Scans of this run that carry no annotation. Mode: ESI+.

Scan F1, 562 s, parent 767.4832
109.1060  6% / 131.0855  6% / 137.1356  9%
139.0750  6% / 151.1450  6% / 155.0094  5%
165.1621  5% / 176.9923  6% / 181.0445  5%
194.9819  6% / 195.0082  5% / 198.9758  100%
199.9823  5% / 209.0849  5% / 216.9839  18%
221.1176  5% / 239.2348  4% / 266.0681  4%
299.2609  8% / 313.2736  15% / 314.2770  4%
315.2197  5% / 341.2790  5% / 489.2546  6%
497.2320  5% / 509.4621  5% / 511.2370  9%
537.4978  11% / 551.5022  73% / 552.4905  15%
553.5146  4% / 566.5199  4% / 579.5303  10%
580.5589  4% / 693.4139  6% / 767.4797  47%

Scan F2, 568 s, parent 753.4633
95.0878  6% / 96.0919  7% / 97.1076  5%
125.1342  5% / 127.1222  5% / 127.1558  5%
185.1916  7% / 190.1041  5% / 198.9718  100%
211.0867  5% / 216.9827  14% / 239.2370  7%
260.9208  7% / 276.9113  5% / 285.2411  10%
299.2521  15% / 313.2748  9% / 327.2823  5%
341.3055  7% / 384.2872  6% / 423.1875  5%
427.1871  7% / 475.2282  6% / 479.2438  5%
498.2282  7% / 537.4227  6% / 537.4885  35%
538.4770  18% / 565.5110  27% / 566.5214  14%
579.4641  5% / 579.5309  38% / 580.5345  15%
581.5226  7% / 647.4219  8% / 753.4669  45%

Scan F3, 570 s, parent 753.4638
95.0903  7% / 109.1018  10% / 111.1195  5%
123.1205  5% / 125.1364  5% / 135.1186  4%
151.1434  4% / 155.0098  5% / 165.1722  7%
176.9942  5% / 197.0439  4% / 198.9737  100%
216.9837  9% / 299.2593  5% / 300.2686  4%
307.1843  4% / 313.2670  7% / 314.2818  10%
352.1832  5% / 362.0363  4% / 383.3094  5%
401.1624  5% / 445.3934  4% / 475.2341  11%
497.2336  6% / 498.2137  5% / 537.4864  45%
538.4960  12% / 565.5166  33% / 579.4553  4%
579.5212  18% / 580.5351  13% / 609.2399  4%
647.4374  5% / 751.3440  4% / 753.4653  44%

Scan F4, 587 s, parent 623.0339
204.9753  4% / 245.9367  4% / 248.9812  4%
254.9271  5% / 269.9383  6% / 274.9312  6%
287.9483  5% / 289.9412  7% / 290.9277  5%
291.9357  7% / 311.9455  5% / 331.9508  17%
333.9452  5% / 349.9620  5% / 351.9582  9%
353.9584  8% / 354.9388  5% / 373.9644  6%
391.9800  4% / 393.9685  28% / 394.9705  5%
395.9631  6% / 411.9764  4% / 413.9731  14%
415.9757  15% / 455.9837  33% / 457.9893  7%
475.9908  30% / 476.9984  6% / 477.9884  37%
478.9891  4% / 520.0016  4% / 540.0063  100%
541.0009  6% / 558.0173  30% / 623.0349  83%

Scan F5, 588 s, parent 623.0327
125.9939  9% / 185.9538  3% / 188.0089  3%
204.9705  4% / 245.9340  5% / 269.9394  8%
285.9456  4% / 287.9452  8% / 289.9426  12%
290.9255  5% / 311.9507  6% / 329.9578  4%
331.9521  10% / 333.9553  4% / 336.9471  4%
351.9583  10% / 352.9438  3% / 353.9536  4%
373.9637  7% / 391.9661  3% / 393.9688  16%
395.9644  7% / 411.9966  3% / 413.9742  19%
415.9728  13% / 455.9845  33% / 457.9850  7%
475.9967  31% / 476.9891  3% / 477.9895  47%
479.9896  3% / 540.0038  100% / 541.0046  15%
558.0169  34% / 559.0170  4% / 623.0327  93%

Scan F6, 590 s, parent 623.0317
125.9952  6% / 204.9711  3% / 247.9332  3%
267.9453  3% / 269.9368  3% / 274.9283  5%
287.9394  8% / 288.9255  3% / 289.9409  10%
290.9292  3% / 291.9293  5% / 309.9496  4%
329.9628  4% / 331.9533  25% / 351.9535  7%
353.9493  4% / 373.9605  5% / 391.9721  4%
393.9683  22% / 395.9683  7% / 411.9847  4%
413.9747  17% / 414.9557  3% / 415.9712  17%
455.9886  20% / 457.9816  8% / 475.9947  22%
476.9944  4% / 477.9898  28% / 478.9834  5%
540.0070  100% / 541.0059  12% / 558.0130  33%
560.0239  4% / 623.0281  71%

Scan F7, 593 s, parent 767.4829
105.0376  2% / 123.1223  3% / 125.1387  3%
150.1355  3% / 155.0144  2% / 176.1505  2%
176.9876  3% / 194.9976  8% / 198.9753  100%
199.9727  4% / 216.9841  12% / 235.9938  2%
239.2336  6% / 270.8805  2% / 285.2416  3%
299.2535  4% / 301.2027  2% / 307.1500  3%
313.2796  5% / 314.2765  2% / 315.2358  2%
326.3020  3% / 369.1993  2% / 426.1883  2%
461.2328  2% / 483.2075  3% / 489.2591  7%
497.2292  2% / 511.2413  2% / 537.4860  4%
538.4922  2% / 551.5016  33% / 552.5046  18%
553.4982  2% / 553.5336  2% / 767.4823  54%

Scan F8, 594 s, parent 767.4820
102.0771  3% / 109.1040  5% / 125.1375  5%
151.0541  3% / 151.1494  3% / 153.1687  3%
176.9886  7% / 195.0060  11% / 195.0960  4%
198.9738  100% / 199.9875  3% / 216.9841  22%
230.9305  3% / 231.1757  3% / 239.2366  5%
253.0642  3% / 285.2436  4% / 301.2103  7%
302.2983  3% / 313.2726  11% / 314.2749  4%
329.2367  2% / 411.2762  3% / 489.2604  6%
511.2403  7% / 537.4799  7% / 538.4947  3%
551.4151  3% / 551.5012  38% / 552.4449  4%
552.5106  12% / 579.5330  9% / 580.5322  3%
582.2970  2% / 613.4741  3% / 767.4835  75%

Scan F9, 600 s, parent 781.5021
95.0956  5% / 176.9934  5% / 198.9731  100%
211.2037  12% / 214.9532  9% / 216.9840  15%
223.0613  7% / 230.9327  7% / 239.2365  6%
246.9489  5% / 279.1616  5% / 284.9631  11%
299.2567  21% / 300.0656  5% / 300.2584  8%
302.9831  10% / 304.9650  7% / 307.1851  11%
313.2758  10% / 314.2699  6% / 328.2945  7%
357.1309  7% / 358.0656  5% / 419.1783  6%
475.2364  8% / 477.1451  6% / 497.2328  6%
509.4544  17% / 551.4591  7% / 551.4927  15%
565.5250  21% / 566.5350  10% / 663.9828  5%
725.4212  18% / 738.3959  6% / 781.4982  38%

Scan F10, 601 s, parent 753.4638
109.1068  9% / 111.1212  3% / 113.0966  2%
123.1197  2% / 134.1116  2% / 176.9910  6%
197.0699  2% / 198.9748  100% / 199.9777  5%
216.9857  19% / 249.2271  2% / 263.1777  3%
267.2504  3% / 267.2689  4% / 279.1608  2%
287.1915  2% / 295.2964  2% / 299.2618  2%
301.2094  5% / 305.1719  2% / 315.2276  2%
381.1832  3% / 423.1828  5% / 475.2378  4%
483.2148  3% / 489.2518  6% / 495.2841  2%
497.2105  4% / 498.2163  2% / 512.2485  2%
537.4970  18% / 538.4859  11% / 565.5239  10%
566.5150  4% / 579.5348  10% / 753.4686  39%

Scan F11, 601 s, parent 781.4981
123.0407  10% / 139.0686  6% / 149.1225  6%
193.0562  8% / 198.9754  100% / 200.9810  11%
214.1433  6% / 216.9848  10% / 225.2348  6%
226.8647  6% / 235.1257  8% / 237.1115  9%
240.2499  7% / 249.9441  7% / 257.2364  6%
273.1391  7% / 284.9646  21% / 285.2487  11%
299.2595  11% / 304.9739  22% / 313.2710  15%
329.2361  9% / 347.1179  7% / 382.8236  7%
385.3330  6% / 416.2123  7% / 475.2233  8%
489.1649  6% / 509.4554  15% / 547.1993  6%
551.4921  21% / 565.5167  42% / 679.3542  7%
725.4392  25% / 726.4269  7% / 781.4993  47%

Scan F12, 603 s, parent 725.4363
95.0909  8% / 109.1039  9% / 111.1202  5%
124.9366  4% / 155.1489  4% / 163.1484  4%
195.0007  6% / 198.9745  100% / 209.0787  4%
216.9556  4% / 216.9876  16% / 225.2350  5%
239.2393  13% / 285.2448  4% / 287.1974  5%
299.2511  7% / 313.2684  8% / 409.1803  4%
447.2088  6% / 461.2309  9% / 483.2074  4%
495.2704  6% / 509.3793  4% / 509.4556  20%
510.4549  14% / 537.4894  35% / 538.4884  14%
551.3138  9% / 551.5057  65% / 552.5082  39%
663.4641  5% / 685.4296  18% / 686.4232  6%
707.4202  5% / 722.4800  5% / 725.4355  57%

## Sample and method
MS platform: maXis
Run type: blank
Dataset: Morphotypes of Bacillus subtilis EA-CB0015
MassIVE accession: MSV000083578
